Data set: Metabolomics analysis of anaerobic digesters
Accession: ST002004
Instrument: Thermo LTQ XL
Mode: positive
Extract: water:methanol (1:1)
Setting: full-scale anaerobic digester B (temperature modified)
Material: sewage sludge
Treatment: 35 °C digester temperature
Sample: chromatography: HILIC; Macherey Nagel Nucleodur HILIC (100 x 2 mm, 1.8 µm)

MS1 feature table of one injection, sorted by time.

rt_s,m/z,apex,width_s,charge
849,135.101,9.8e3,9,-
849,77.004,9.6e3,26,-
849,243.287,9.1e3,5,-
850,99.091,2.8e4,25,-
850,158.986,1.9e4,12,-
850,118.086,1.3e4,10,-
851,98.975,2.9e4,14,-
851,288.117,1.9e4,32,-
851,150.095,1.5e4,9,-
851,255.955,1.1e4,12,-
851,200.031,9.8e3,11,-
852,88.075,2.4e5,67,-
852,286.106,2.7e4,13,-
852,286.124,2.0e4,10,-
852,61.047,1.3e4,28,-
852,77.070,1.2e4,6,-
853,198.950,9.6e3,12,-
853,123.091,2.8e5,34,-
853,164.116,5.4e4,9,-
853,325.072,3.1e4,11,-
853,164.080,2.7e4,13,-
853,105.042,2.0e4,6,-
853,202.019,1.1e4,5,-
853,269.100,1.0e4,9,-
853,267.171,8.5e3,12,-
854,98.975,2.2e4,4,-
854,193.143,1.5e4,12,-
854,164.122,1.5e4,10,-
854,192.544,9.0e3,7,-
855,326.068,2.8e4,29,-
855,164.140,2.0e4,5,-
855,164.133,9.9e3,9,-
856,175.118,1.6e4,22,-
857,114.091,1.9e4,15,-
857,81.520,1.2e4,8,-
857,141.113,1.2e4,12,-
857,391.284,9.6e3,19,-
857,261.131,9.4e3,7,-
858,104.992,4.4e4,23,-
858,185.046,3.4e4,14,-
859,158.996,2.5e5,24,-
859,165.050,2.1e5,14,1
859,183.061,2.0e5,16,1
859,202.056,8.9e4,12,1
859,282.013,7.1e4,20,-
859,301.008,5.4e4,27,-
859,268.103,2.7e4,35,-
859,286.107,2.5e4,13,-
859,203.039,1.9e4,13,-
860,142.034,4.8e4,12,-
860,124.024,3.7e4,8,-
860,300.024,2.2e4,7,-
860,159.970,1.1e4,20,-
860,143.018,9.6e3,14,-
861,201.072,6.1e4,12,-
861,146.093,3.0e4,16,-
861,212.087,1.6e4,33,-
861,101.071,2.6e4,57,-
861,225.072,2.0e4,8,-
861,118.086,1.8e4,7,-
861,164.127,1.6e4,17,-
861,166.054,1.0e4,15,-
861,149.117,9.1e3,6,-
862,186.043,4.5e4,15,-
862,309.099,2.4e4,13,-
862,240.986,2.0e4,10,-
862,99.092,1.4e4,6,-
862,368.104,1.3e4,10,-
863,158.012,1.2e5,27,-
863,98.975,2.3e4,8,-
863,105.042,2.1e4,9,-
864,164.106,9.9e4,4,-
864,180.975,1.1e4,12,-
865,81.987,3.2e4,23,-
865,325.073,3.1e4,23,-
865,80.993,1.2e4,20,-
865,135.101,1.1e4,18,-
865,138.938,1.0e4,13,-
866,158.996,3.0e5,6,-
866,123.091,2.5e5,7,-
866,322.990,1.7e4,23,-
866,124.024,1.5e4,12,-
866,419.276,1.4e4,23,-
866,294.895,1.2e4,11,-
866,184.064,1.1e4,19,-
866,286.102,9.4e3,10,-
867,326.067,2.4e4,11,-
867,200.042,1.3e4,9,-
868,344.167,3.6e4,14,-
868,391.284,1.7e4,22,-
869,286.107,3.6e4,4,-
869,164.119,2.2e4,22,-
869,60.057,1.3e4,11,-
869,112.895,1.1e4,7,-
869,83.060,1.0e4,18,-
869,200.031,1.3e4,14,-
870,88.075,2.5e5,18,-
870,158.154,9.3e3,8,-
871,164.171,3.0e4,221,-
871,82.026,9.9e3,11,-
872,158.012,2.8e5,6,-
872,208.557,1.0e4,10,-
872,496.955,9.9e3,5,-
873,164.106,7.0e4,10,-
873,317.989,3.0e4,35,-
873,256.952,1.6e4,26,-
873,201.020,1.4e4,5,-
873,164.140,1.2e4,12,-
873,181.981,8.7e3,13,-
874,200.005,9.4e3,15,-
874,286.974,9.2e3,8,-
875,414.953,5.8e4,41,-
875,98.975,4.2e4,12,-
875,81.520,2.8e4,26,-
875,143.994,1.3e4,26,-
876,200.027,5.9e4,26,-
876,286.120,2.5e4,26,-
876,166.115,1.9e4,9,-
876,200.042,1.8e4,8,-
876,320.978,1.3e4,7,-
876,140.004,1.2e4,4,-
877,200.019,4.6e4,12,-
877,200.010,1.1e4,11,-
877,223.010,1.1e4,23,-
877,303.068,1.0e4,5,-
877,307.488,2.2e4,23,-
877,192.544,2.1e4,11,-
877,198.950,1.8e4,30,-
877,415.956,1.3e4,6,-
877,419.277,1.3e4,4,-
877,139.993,1.3e4,4,-
877,267.171,1.1e4,19,-
877,166.051,1.1e4,5,-
877,65.019,1.1e4,9,-
878,297.991,3.7e5,42,-
878,260.044,1.6e5,43,-
878,384.082,8.0e4,39,-
878,354.941,5.8e4,58,-
878,182.031,4.0e4,33,-
878,268.099,1.9e4,5,-
878,358.012,1.7e4,15,-
878,158.984,1.6e4,19,-
878,185.021,1.4e4,31,-
879,141.005,2.4e4,27,-
879,288.117,1.9e4,5,-
879,139.989,1.5e4,52,-
880,164.106,7.6e4,7,-
880,338.967,6.4e4,36,-
880,200.042,2.7e4,18,-
880,200.017,2.7e4,51,-
880,200.033,2.1e4,9,-
880,100.112,1.4e4,7,-
880,398.976,1.1e4,6,-
880,89.071,8.5e3,11,-
881,241.049,5.7e4,50,-
881,241.528,4.3e4,16,-
881,268.097,3.2e4,5,-
881,90.525,3.1e4,13,-
881,164.140,2.1e4,8,-
881,237.979,1.7e4,41,-
881,255.955,1.4e4,31,-
881,239.106,1.0e4,4,-
881,158.153,8.7e3,8,-
882,98.975,4.9e4,22,-
882,192.052,2.2e4,8,-
882,255.989,1.7e4,19,-
882,414.929,9.7e3,11,-
883,199.039,3.6e5,19,-
883,196.952,2.5e5,109,1
883,316.001,5.8e4,32,-
883,220.021,3.7e4,36,-
883,277.477,2.7e4,11,-
883,200.013,2.6e4,12,-
883,99.091,1.8e4,12,-
883,208.557,1.8e4,5,-
883,738.215,1.4e4,12,-
883,320.523,1.3e4,22,-
883,301.984,1.3e4,27,-
883,191.022,1.3e4,59,-
884,256.964,2.4e5,42,1
884,256.973,5.9e4,99,-
884,202.019,2.3e4,23,-
884,200.105,1.1e4,20,-
884,223.010,1.0e4,27,-
884,198.483,9.3e3,12,-
884,200.018,4.9e4,15,-
884,474.974,2.6e4,25,-
884,219.037,2.6e4,34,-
884,202.027,2.4e4,30,-
884,572.942,1.8e4,21,-
884,59.061,1.6e4,13,-
884,261.047,1.3e4,31,-
884,139.999,1.2e4,13,-
884,385.085,8.4e3,6,-
885,200.019,4.7e4,15,-
886,164.113,1.1e5,35,-
886,298.994,2.4e4,32,-
886,105.042,1.5e4,11,-
887,88.075,2.4e5,12,-
887,200.032,2.4e4,13,-
